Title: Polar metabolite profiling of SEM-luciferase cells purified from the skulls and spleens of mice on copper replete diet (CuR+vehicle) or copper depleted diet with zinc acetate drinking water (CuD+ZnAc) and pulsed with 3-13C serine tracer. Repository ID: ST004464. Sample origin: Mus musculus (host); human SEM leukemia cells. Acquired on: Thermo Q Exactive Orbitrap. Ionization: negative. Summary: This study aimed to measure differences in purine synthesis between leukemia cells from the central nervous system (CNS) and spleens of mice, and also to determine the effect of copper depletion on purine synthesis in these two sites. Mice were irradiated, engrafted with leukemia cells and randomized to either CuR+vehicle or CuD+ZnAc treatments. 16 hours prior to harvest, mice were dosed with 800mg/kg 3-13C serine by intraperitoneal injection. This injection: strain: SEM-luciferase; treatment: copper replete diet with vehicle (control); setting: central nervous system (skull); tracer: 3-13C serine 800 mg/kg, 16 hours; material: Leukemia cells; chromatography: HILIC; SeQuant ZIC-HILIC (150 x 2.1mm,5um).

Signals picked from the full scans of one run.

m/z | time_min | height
770.104 | 9.64 | 2.8e6
275.126 | 9.64 | 1.6e6
585.054 | 9.64 | 9.0e5
630.077 | 9.64 | 8.0e5
726.075 | 9.64 | 6.9e5
510.042 | 9.64 | 5.3e5
275.014 | 9.64 | 5.0e5
199.020 | 9.64 | 4.8e5
318.988 | 9.64 | 4.6e5
382.551 | 9.64 | 4.6e5
233.031 | 9.64 | 4.5e5
261.062 | 9.64 | 4.4e5
910.156 | 9.64 | 4.4e5
259.047 | 9.64 | 3.8e5
184.020 | 9.64 | 3.1e5
154.985 | 9.64 | 2.7e5
140.007 | 9.66 | 3.3e6
555.065 | 9.66 | 1.1e6
231.028 | 9.66 | 9.2e5
161.994 | 9.66 | 8.3e5
140.036 | 9.66 | 7.2e5
154.981 | 9.66 | 6.1e5
453.090 | 9.66 | 4.6e5
241.961 | 9.66 | 2.5e5
802.071 | 9.68 | 4.0e6
943.093 | 9.68 | 2.9e6
140.019 | 9.68 | 2.7e6
140.021 | 9.68 | 1.0e6
139.969 | 9.68 | 8.5e5
149.028 | 9.68 | 5.3e5
542.010 | 9.68 | 5.2e5
219.052 | 9.68 | 4.0e5
520.029 | 9.70 | 3.0e6
868.080 | 9.70 | 8.0e5
727.060 | 9.70 | 7.2e5
118.999 | 9.70 | 6.4e5
200.974 | 9.70 | 4.2e5
181.992 | 9.70 | 3.6e5
171.030 | 9.70 | 3.3e5
683.033 | 9.70 | 2.9e5
900.049 | 9.71 | 2.9e6
259.972 | 9.71 | 2.8e6
415.038 | 9.71 | 1.1e6
399.045 | 9.71 | 8.8e5
728.054 | 9.71 | 6.6e5
562.076 | 9.71 | 6.5e5
966.057 | 9.71 | 5.9e5
586.038 | 9.71 | 5.1e5
505.066 | 9.71 | 4.5e5
335.044 | 9.71 | 4.0e5
181.015 | 9.71 | 4.0e5
712.058 | 9.71 | 3.7e5
476.987 | 9.73 | 3.8e6
857.008 | 9.73 | 3.1e6
424.043 | 9.73 | 1.4e6
400.992 | 9.73 | 1.3e6
201.052 | 9.73 | 1.0e6
246.976 | 9.73 | 9.5e5
825.038 | 9.73 | 6.7e5
96.960 | 9.73 | 4.4e5
381.050 | 9.73 | 4.1e5
173.082 | 9.73 | 3.1e5
288.998 | 9.75 | 3.9e6
422.028 | 9.75 | 2.7e6
307.008 | 9.75 | 1.5e6
421.056 | 9.75 | 6.0e5
453.995 | 9.75 | 5.5e5
602.989 | 9.75 | 4.8e5
229.987 | 9.75 | 3.9e5
835.946 | 9.75 | 3.3e5
426.956 | 9.75 | 2.9e5
954.985 | 9.77 | 2.1e6
304.993 | 9.77 | 2.0e6
357.949 | 9.77 | 1.8e6
542.995 | 9.77 | 8.5e5
134.944 | 9.77 | 8.0e5
743.451 | 9.77 | 6.4e5
684.018 | 9.77 | 6.4e5
247.968 | 9.77 | 6.2e5
137.025 | 9.77 | 5.0e5
737.967 | 9.77 | 4.0e5
923.014 | 9.77 | 3.8e5
421.007 | 9.77 | 3.4e5
143.108 | 9.77 | 3.1e5
770.923 | 9.79 | 3.2e6
911.941 | 9.79 | 2.2e6
273.003 | 9.79 | 1.6e6
194.938 | 9.79 | 8.1e5
792.442 | 9.79 | 7.1e5
694.926 | 9.79 | 7.0e5
524.000 | 9.79 | 6.1e5
455.087 | 9.79 | 5.9e5
596.946 | 9.79 | 5.8e5
176.928 | 9.79 | 5.6e5
185.010 | 9.79 | 5.0e5
781.995 | 9.79 | 4.9e5
84.009 | 9.79 | 4.7e5
721.932 | 9.79 | 4.7e5
279.940 | 9.79 | 4.4e5
247.047 | 9.79 | 3.7e5
531.921 | 9.81 | 4.7e6
390.902 | 9.81 | 2.8e6
629.901 | 9.81 | 1.5e6
868.899 | 9.81 | 9.9e5
294.929 | 9.81 | 6.8e5
245.008 | 9.81 | 5.4e5
409.147 | 9.81 | 3.0e5
175.036 | 9.81 | 2.8e5
130.051 | 9.81 | 2.3e5
98.974 | 9.83 | 2.4e6
132.947 | 9.83 | 2.2e6
196.951 | 9.83 | 1.8e6
229.013 | 9.83 | 1.4e6
197.997 | 9.83 | 1.2e6
455.926 | 9.83 | 9.7e5
519.033 | 9.83 | 5.4e5
727.877 | 9.83 | 4.8e5
343.950 | 9.83 | 4.7e5
414.848 | 9.83 | 3.9e5
181.015 | 9.83 | 3.8e5
276.085 | 9.83 | 3.7e5
659.021 | 9.83 | 3.3e5
136.963 | 9.83 | 3.1e5
280.037 | 9.85 | 1.4e6
291.084 | 9.85 | 1.3e6
270.987 | 9.85 | 1.2e6
178.941 | 9.85 | 1.1e6
475.991 | 9.85 | 9.9e5
463.065 | 9.85 | 9.5e5
396.972 | 9.85 | 8.0e5
116.983 | 9.85 | 5.3e5
253.051 | 9.85 | 4.9e5
326.990 | 9.85 | 4.8e5
219.063 | 9.85 | 3.7e5
351.095 | 9.85 | 3.3e5
457.890 | 9.85 | 3.0e5
277.146 | 9.85 | 2.1e5
277.944 | 9.87 | 3.1e6
103.004 | 9.87 | 1.1e6
518.000 | 9.87 | 7.0e5
137.941 | 9.87 | 7.0e5
378.014 | 9.87 | 5.3e5
164.012 | 9.87 | 4.5e5
553.904 | 9.87 | 4.4e5
370.980 | 9.87 | 4.0e5
423.163 | 9.87 | 4.0e5
510.860 | 9.87 | 3.9e5
615.979 | 9.87 | 3.7e5
128.011 | 9.87 | 3.4e5
232.903 | 9.87 | 3.1e5
492.944 | 9.89 | 3.5e6
314.907 | 9.89 | 3.4e6
155.000 | 9.89 | 3.1e6
174.948 | 9.89 | 2.5e6
412.884 | 9.89 | 1.8e6
261.110 | 9.89 | 1.0e6
118.952 | 9.89 | 7.2e5
254.914 | 9.89 | 6.6e5
421.041 | 9.89 | 5.7e5
334.881 | 9.89 | 5.7e5
573.969 | 9.89 | 4.6e5
407.085 | 9.89 | 4.6e5
293.052 | 9.89 | 4.4e5
246.074 | 9.89 | 4.1e5
216.016 | 9.89 | 3.9e5
512.824 | 9.89 | 3.7e5
265.149 | 9.89 | 3.5e5
187.098 | 9.89 | 3.4e5
216.929 | 9.91 | 4.0e6
80.965 | 9.91 | 2.9e6
377.019 | 9.91 | 2.1e6
198.918 | 9.91 | 1.1e6
177.005 | 9.91 | 8.5e5
357.001 | 9.91 | 6.0e5
525.943 | 9.91 | 5.6e5
153.991 | 9.91 | 5.1e5
96.977 | 9.91 | 4.5e5
140.977 | 9.91 | 4.4e5
156.997 | 9.91 | 3.1e5
226.040 | 9.91 | 2.8e5
127.999 | 9.91 | 2.8e5
482.988 | 9.91 | 2.6e5
327.181 | 9.91 | 2.3e5
488.879 | 9.91 | 2.3e5
259.023 | 9.92 | 1.6e6
303.096 | 9.92 | 4.7e5
431.038 | 9.92 | 4.5e5
426.058 | 9.92 | 2.5e5
393.014 | 9.94 | 1.8e6
129.056 | 9.94 | 3.6e5
372.119 | 9.94 | 3.1e5
298.025 | 9.94 | 2.7e5
401.017 | 9.96 | 1.5e6
334.064 | 9.96 | 1.0e6
179.048 | 9.96 | 8.4e5
392.017 | 9.96 | 4.7e5
376.022 | 9.96 | 4.6e5
83.025 | 9.96 | 3.8e5
289.038 | 9.96 | 3.6e5
156.031 | 9.96 | 2.6e5
114.936 | 9.96 | 2.3e5
277.034 | 9.98 | 4.0e6
395.029 | 9.98 | 1.1e6
337.043 | 9.98 | 6.2e5
162.050 | 9.98 | 4.1e5
314.994 | 9.98 | 3.7e5
423.080 | 9.98 | 2.8e5
434.040 | 9.98 | 2.5e5
198.018 | 9.98 | 2.2e5
319.013 | 10.00 | 3.8e6
222.063 | 10.00 | 2.8e6
133.009 | 10.00 | 2.5e6
332.032 | 10.00 | 2.4e6
71.014 | 10.00 | 1.8e6
215.033 | 10.00 | 1.4e6
133.008 | 10.00 | 1.1e6
85.005 | 10.00 | 5.2e5
171.140 | 10.00 | 3.3e5
112.004 | 10.00 | 2.9e5
187.062 | 10.00 | 2.5e5
397.081 | 10.00 | 2.2e5
225.062 | 10.02 | 1.2e6
318.016 | 10.02 | 1.1e6
481.987 | 10.02 | 9.1e5
132.973 | 10.02 | 8.5e5
133.005 | 10.02 | 7.5e5
133.025 | 10.02 | 5.2e5
119.017 | 10.02 | 2.7e5
113.000 | 10.02 | 2.2e5
294.985 | 10.02 | 2.0e5
152.996 | 10.04 | 2.5e6
239.078 | 10.04 | 1.6e6
320.077 | 10.04 | 1.3e6
230.992 | 10.04 | 1.1e6
136.995 | 10.04 | 1.0e6
141.020 | 10.04 | 9.7e5
299.016 | 10.04 | 9.2e5
295.068 | 10.04 | 6.2e5
321.065 | 10.04 | 6.1e5
217.031 | 10.04 | 4.8e5
259.047 | 10.04 | 4.4e5
181.992 | 10.04 | 3.9e5
238.978 | 10.04 | 3.8e5
321.028 | 10.04 | 3.6e5
247.027 | 10.04 | 3.4e5
495.082 | 10.04 | 3.1e5
426.043 | 10.04 | 3.0e5
284.269 | 10.04 | 2.8e5
205.053 | 10.04 | 2.1e5
441.071 | 10.04 | 2.1e5
125.025 | 10.06 | 1.5e6
305.033 | 10.06 | 1.1e6
197.978 | 10.06 | 1.1e6
319.038 | 10.06 | 9.7e5
252.974 | 10.06 | 8.8e5
308.993 | 10.06 | 6.6e5
359.121 | 10.06 | 3.5e5
278.037 | 10.06 | 3.2e5
301.021 | 10.06 | 2.6e5
453.091 | 10.06 | 2.4e5
131.083 | 10.06 | 2.3e5
71.014 | 10.08 | 2.4e6
159.011 | 10.08 | 5.5e5
201.039 | 10.08 | 4.5e5
269.213 | 10.08 | 2.9e5
379.070 | 10.08 | 2.9e5
366.041 | 10.08 | 2.6e5
145.062 | 10.08 | 2.4e5
189.041 | 10.08 | 2.2e5
80.965 | 10.10 | 3.2e6
133.010 | 10.10 | 3.0e6
170.994 | 10.10 | 2.0e6
227.203 | 10.10 | 3.5e5
209.057 | 10.10 | 3.4e5
193.062 | 10.10 | 2.7e5
523.076 | 10.10 | 2.6e5
303.037 | 10.12 | 1.7e6
350.043 | 10.12 | 1.3e6
316.037 | 10.12 | 1.2e6
174.013 | 10.12 | 8.5e5
309.048 | 10.12 | 8.4e5
133.023 | 10.12 | 5.8e5
393.050 | 10.12 | 4.6e5
314.021 | 10.12 | 3.2e5
115.077 | 10.12 | 2.9e5
302.535 | 10.12 | 2.7e5
317.033 | 10.14 | 4.1e6
265.057 | 10.14 | 7.0e5
461.059 | 10.14 | 6.7e5
641.011 | 10.14 | 6.3e5
565.014 | 10.14 | 6.0e5
222.023 | 10.14 | 5.7e5
738.988 | 10.14 | 5.0e5
146.018 | 10.14 | 3.3e5
543.032 | 10.15 | 1.6e6
307.032 | 10.15 | 1.1e6
315.018 | 10.15 | 9.8e5
629.139 | 10.15 | 8.0e5
684.054 | 10.15 | 6.1e5
891.119 | 10.15 | 3.9e5
263.042 | 10.15 | 3.5e5
499.202 | 10.15 | 2.4e5
323.063 | 10.17 | 3.0e6
365.038 | 10.17 | 1.5e6
386.018 | 10.17 | 9.4e5
564.966 | 10.17 | 7.7e5
467.037 | 10.17 | 6.8e5
303.014 | 10.17 | 5.3e5
257.031 | 10.17 | 5.3e5
380.053 | 10.17 | 4.4e5
395.066 | 10.17 | 4.3e5
154.004 | 10.17 | 4.0e5
365.976 | 10.17 | 2.9e5
213.041 | 10.17 | 2.8e5
298.157 | 10.17 | 2.6e5
345.025 | 10.17 | 2.0e5
348.027 | 10.19 | 4.6e6
361.020 | 10.19 | 7.3e5
153.991 | 10.19 | 5.8e5
343.009 | 10.19 | 4.7e5
391.090 | 10.19 | 3.1e5
135.971 | 10.19 | 2.9e5
197.978 | 10.21 | 1.2e6
448.062 | 10.21 | 4.1e5
568.985 | 10.21 | 3.2e5
219.967 | 10.21 | 3.1e5
557.083 | 10.21 | 3.0e5
537.055 | 10.21 | 2.7e5
197.972 | 10.21 | 2.6e5
182.014 | 10.21 | 2.3e5
544.035 | 10.21 | 2.3e5
233.031 | 10.21 | 1.9e5
289.034 | 10.23 | 1.3e6
866.131 | 10.23 | 3.5e5
226.182 | 10.23 | 3.3e5
382.552 | 10.25 | 8.0e5
389.019 | 10.25 | 4.9e5
203.068 | 10.25 | 4.5e5
653.079 | 10.25 | 4.1e5
277.039 | 10.25 | 4.1e5
147.050 | 10.25 | 2.1e5
603.968 | 10.27 | 3.7e6
377.014 | 10.27 | 2.3e6
952.056 | 10.27 | 8.5e5
528.976 | 10.27 | 5.0e5
187.025 | 10.27 | 3.7e5
300.456 | 10.27 | 3.4e5
467.087 | 10.27 | 3.3e5
511.076 | 10.27 | 2.6e5
138.002 | 10.27 | 1.7e5
271.465 | 10.29 | 4.1e5
432.560 | 10.29 | 3.8e5
247.047 | 10.29 | 3.7e5
195.031 | 10.29 | 3.3e5
150.981 | 10.29 | 3.0e5
240.052 | 10.29 | 2.9e5
409.033 | 10.29 | 2.6e5
327.182 | 10.29 | 2.6e5
154.994 | 10.29 | 2.6e5
196.062 | 10.29 | 2.5e5
154.051 | 10.29 | 2.5e5
365.085 | 10.29 | 2.1e5
346.057 | 10.31 | 3.4e6
278.953 | 10.31 | 1.4e6
477.071 | 10.31 | 1.0e6
744.989 | 10.31 | 6.7e5
380.066 | 10.31 | 5.5e5
249.062 | 10.31 | 4.8e5
423.062 | 10.31 | 3.9e5
476.074 | 10.31 | 3.4e5
561.911 | 10.31 | 2.8e5
152.987 | 10.31 | 2.7e5
527.974 | 10.33 | 3.1e6
252.491 | 10.33 | 2.2e6
217.036 | 10.33 | 1.3e6
625.952 | 10.33 | 1.1e6
558.914 | 10.33 | 1.0e6
532.451 | 10.33 | 8.5e5
279.054 | 10.33 | 8.1e5
319.045 | 10.33 | 8.0e5
524.964 | 10.33 | 6.2e5
362.994 | 10.33 | 5.5e5
126.500 | 10.33 | 4.1e5
392.905 | 10.33 | 3.5e5
656.891 | 10.33 | 3.4e5
335.044 | 10.33 | 3.3e5
158.922 | 10.33 | 3.3e5
668.993 | 10.33 | 3.3e5
116.072 | 10.33 | 2.8e5
163.062 | 10.33 | 2.2e5
100.012 | 10.33 | 1.9e5
263.476 | 10.35 | 2.1e6
516.974 | 10.35 | 7.3e5
547.223 | 10.35 | 2.8e5
209.057 | 10.35 | 2.8e5
88.988 | 10.37 | 1.9e6
304.983 | 10.37 | 8.7e5
506.040 | 10.37 | 6.1e5
689.060 | 10.37 | 5.7e5
933.024 | 10.37 | 5.1e5
